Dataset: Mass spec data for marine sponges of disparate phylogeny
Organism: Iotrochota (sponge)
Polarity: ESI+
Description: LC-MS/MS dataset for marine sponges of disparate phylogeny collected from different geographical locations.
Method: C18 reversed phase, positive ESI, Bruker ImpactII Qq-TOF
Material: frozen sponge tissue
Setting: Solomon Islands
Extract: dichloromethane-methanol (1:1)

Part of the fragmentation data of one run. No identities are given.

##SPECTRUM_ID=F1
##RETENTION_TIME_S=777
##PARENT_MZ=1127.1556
Mass	RelativeIntensity
98.071	29
110.071	100
111.074	7
125.082	8
127.098	82
137.082	9
1123.161	42
1124.158	77
1125.160	40
1127.159	11
END

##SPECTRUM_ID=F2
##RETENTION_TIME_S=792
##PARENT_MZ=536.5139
Mass	RelativeIntensity
112.075	6
224.200	100
225.204	16
282.279	14
296.294	10
536.515	80
END

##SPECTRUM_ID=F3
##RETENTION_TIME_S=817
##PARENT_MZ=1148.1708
Mass	RelativeIntensity
98.071	29
110.071	100
125.082	10
127.098	92
137.082	10
376.932	8
809.280	9
1144.177	8
1146.176	46
1148.175	76
END

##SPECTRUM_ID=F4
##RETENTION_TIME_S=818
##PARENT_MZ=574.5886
Mass	RelativeIntensity
98.071	32
110.071	100
127.098	40
184.074	11
292.881	39
294.879	80
295.882	9
296.877	36
572.591	8
574.591	50
END

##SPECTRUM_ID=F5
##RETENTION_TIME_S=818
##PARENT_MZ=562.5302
Mass	RelativeIntensity
112.075	7
224.201	74
225.205	11
236.201	23
238.217	26
294.280	25
295.282	8
308.295	11
560.517	39
562.532	100
END

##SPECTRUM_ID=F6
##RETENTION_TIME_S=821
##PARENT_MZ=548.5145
Mass	RelativeIntensity
208.169	11
226.216	18
236.200	89
237.204	12
238.216	40
282.279	66
283.281	15
296.295	16
533.280	11
548.514	100
END

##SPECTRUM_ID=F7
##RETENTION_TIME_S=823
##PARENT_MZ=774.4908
Mass	RelativeIntensity
184.073	100
185.076	5
774.492	19
END

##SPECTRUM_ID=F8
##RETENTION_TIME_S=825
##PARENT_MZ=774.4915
Mass	RelativeIntensity
184.073	100
185.076	5
774.491	20
END

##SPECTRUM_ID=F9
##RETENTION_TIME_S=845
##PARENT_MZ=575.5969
Mass	RelativeIntensity
98.071	30
110.071	100
127.098	31
238.215	10
292.880	34
294.879	69
296.877	31
421.367	11
573.599	9
575.597	50
END

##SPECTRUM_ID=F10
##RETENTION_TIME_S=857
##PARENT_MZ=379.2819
Mass	RelativeIntensity
299.151	6
379.282	100
END

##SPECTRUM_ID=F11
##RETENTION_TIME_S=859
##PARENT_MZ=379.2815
Mass	RelativeIntensity
299.152	4
377.321	4
379.281	100
END

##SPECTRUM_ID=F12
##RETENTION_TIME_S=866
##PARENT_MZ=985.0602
Mass	RelativeIntensity
294.879	11
374.934	51
376.932	100
377.935	11
378.930	38
420.940	8
422.937	14
424.935	7
629.142	14
646.167	8
END

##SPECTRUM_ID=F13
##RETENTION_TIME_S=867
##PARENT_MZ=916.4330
Mass	RelativeIntensity
210.185	8
212.201	100
213.204	14
282.279	25
283.282	6
326.280	5
635.163	7
914.437	17
916.436	33
END

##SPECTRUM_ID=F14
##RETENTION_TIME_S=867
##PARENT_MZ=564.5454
Mass	RelativeIntensity
212.200	12
224.201	73
225.204	11
236.201	21
238.216	21
296.294	18
310.311	12
324.326	8
562.531	26
564.546	100
END

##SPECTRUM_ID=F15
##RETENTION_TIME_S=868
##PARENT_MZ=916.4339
Mass	RelativeIntensity
210.185	5
212.200	100
213.203	12
282.279	27
283.281	4
635.164	5
914.435	14
916.435	28
END

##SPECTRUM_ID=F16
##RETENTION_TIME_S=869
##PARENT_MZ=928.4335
Mass	RelativeIntensity
212.200	10
224.200	100
225.204	16
282.279	23
338.279	5
647.163	6
926.437	16
928.435	31
END

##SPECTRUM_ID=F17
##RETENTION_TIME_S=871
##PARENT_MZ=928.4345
Mass	RelativeIntensity
212.201	6
224.200	100
225.204	16
282.279	23
283.283	5
647.163	4
926.439	16
928.436	30
END

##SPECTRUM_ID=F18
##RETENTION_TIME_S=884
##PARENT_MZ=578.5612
Mass	RelativeIntensity
184.073	16
210.185	10
224.201	20
226.216	79
227.220	12
322.310	26
336.326	8
421.369	8
576.545	43
578.561	100
END

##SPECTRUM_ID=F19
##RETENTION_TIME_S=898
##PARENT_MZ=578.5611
Mass	RelativeIntensity
104.107	18
184.074	31
212.200	10
224.201	18
226.216	24
236.201	12
238.216	29
310.310	18
576.547	27
578.561	100
END

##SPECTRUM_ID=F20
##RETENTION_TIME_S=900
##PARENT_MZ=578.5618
Mass	RelativeIntensity
104.107	18
184.073	30
212.200	16
224.200	14
226.216	19
236.201	12
238.216	35
310.310	18
576.547	25
578.561	100
END

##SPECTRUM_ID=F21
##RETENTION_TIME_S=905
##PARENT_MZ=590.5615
Mass	RelativeIntensity
224.201	39
238.217	42
322.310	18
336.326	12
435.383	54
436.387	16
460.227	11
505.224	11
533.255	84
590.562	100
END

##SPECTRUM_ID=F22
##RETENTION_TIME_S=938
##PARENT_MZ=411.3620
Mass	RelativeIntensity
109.101	7
131.086	7
145.101	10
159.116	18
173.096	16
184.073	10
191.106	16
285.220	7
395.330	7
411.362	100
END

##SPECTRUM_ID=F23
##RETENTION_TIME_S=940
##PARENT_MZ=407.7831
Mass	RelativeIntensity
86.096	11
95.085	5
109.101	4
124.999	11
184.073	100
185.076	6
393.785	6
398.778	8
399.280	4
407.783	38
END

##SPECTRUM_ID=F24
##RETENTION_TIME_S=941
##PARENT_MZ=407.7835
Mass	RelativeIntensity
86.096	10
125.000	10
184.073	100
185.076	5
393.786	8
394.288	5
398.777	6
407.783	34
END

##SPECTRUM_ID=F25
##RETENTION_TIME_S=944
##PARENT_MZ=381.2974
Mass	RelativeIntensity
86.096	5
132.102	5
365.322	6
381.298	100
END

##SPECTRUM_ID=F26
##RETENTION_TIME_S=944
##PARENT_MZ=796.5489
Mass	RelativeIntensity
168.078	100
169.082	4
184.073	95
185.076	5
780.556	9
796.550	14
END

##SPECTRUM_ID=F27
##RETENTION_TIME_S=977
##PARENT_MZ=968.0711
Mass	RelativeIntensity
308.294	100
309.298	20
376.949	28
378.947	58
380.945	23
627.179	37
629.177	78
630.180	23
631.176	33
656.188	17
END

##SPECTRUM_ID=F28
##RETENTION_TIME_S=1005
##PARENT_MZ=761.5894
Mass	RelativeIntensity
126.055	9
138.055	19
168.065	9
184.073	100
185.076	6
186.076	10
204.086	50
205.089	5
558.508	7
758.567	6
END

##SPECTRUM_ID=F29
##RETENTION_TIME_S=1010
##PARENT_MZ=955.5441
Mass	RelativeIntensity
555.188	100
556.190	49
572.191	86
573.195	57
574.196	26
627.209	56
628.212	31
645.220	51
646.222	26
955.543	95
END

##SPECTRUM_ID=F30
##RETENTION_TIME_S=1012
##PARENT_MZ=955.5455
Mass	RelativeIntensity
555.187	100
556.190	41
572.190	87
573.194	53
574.194	24
627.208	57
628.212	31
645.219	55
646.222	28
955.542	95
END
